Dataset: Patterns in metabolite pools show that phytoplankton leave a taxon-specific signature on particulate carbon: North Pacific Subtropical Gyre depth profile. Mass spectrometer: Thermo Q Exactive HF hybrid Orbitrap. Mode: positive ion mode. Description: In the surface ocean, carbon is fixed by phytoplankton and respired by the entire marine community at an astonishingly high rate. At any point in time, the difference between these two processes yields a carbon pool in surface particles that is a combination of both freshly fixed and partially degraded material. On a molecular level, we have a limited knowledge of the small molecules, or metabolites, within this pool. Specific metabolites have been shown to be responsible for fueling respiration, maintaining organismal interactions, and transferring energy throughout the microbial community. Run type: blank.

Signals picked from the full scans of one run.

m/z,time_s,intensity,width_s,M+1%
119.086,1,3.0e5,5,-
103.076,1,2.3e5,4,-
117.091,1,1.9e5,4,-
159.138,1,1.8e5,4,-
123.044,1,1.3e5,4,-
123.117,1,1.2e5,4,-
105.070,1,1.2e5,4,-
125.096,1,9.9e4,1,-
186.022,1,9.7e4,4,-
167.056,1,9.6e4,4,-
159.027,1,9.1e4,4,-
159.024,1,4.7e4,5,-
131.107,1,4.7e4,4,-
107.050,1,5.4e5,4,-
160.023,1,4.9e5,5,-
163.097,1,3.5e5,4,-
298.082,1,3.3e5,4,8
97.029,1,2.9e5,5,-
135.081,1,1.9e5,3,6
299.062,1,1.5e5,4,-
116.053,1,1.5e5,4,-
135.117,1,1.4e5,5,-
121.102,1,1.4e5,4,5
97.102,1,1.2e5,4,-
298.086,1,1.2e5,4,-
163.112,1,1.0e5,6,-
143.143,1,1.0e5,4,-
151.112,1,8.3e4,2,-
125.024,1,8.3e4,6,-
157.159,1,6.4e4,4,-
151.042,1,4.6e4,2,-
170.097,2,2.5e5,38,14
121.029,2,7.7e4,5,-
118.069,2,1.5e5,37,-
133.068,2,1.3e5,4,-
213.281,2,9.1e4,3,-
214.903,2,8.5e4,2,-
447.117,2,5.3e4,2,-
187.127,2,2.0e5,5,-
149.096,3,5.1e4,4,-
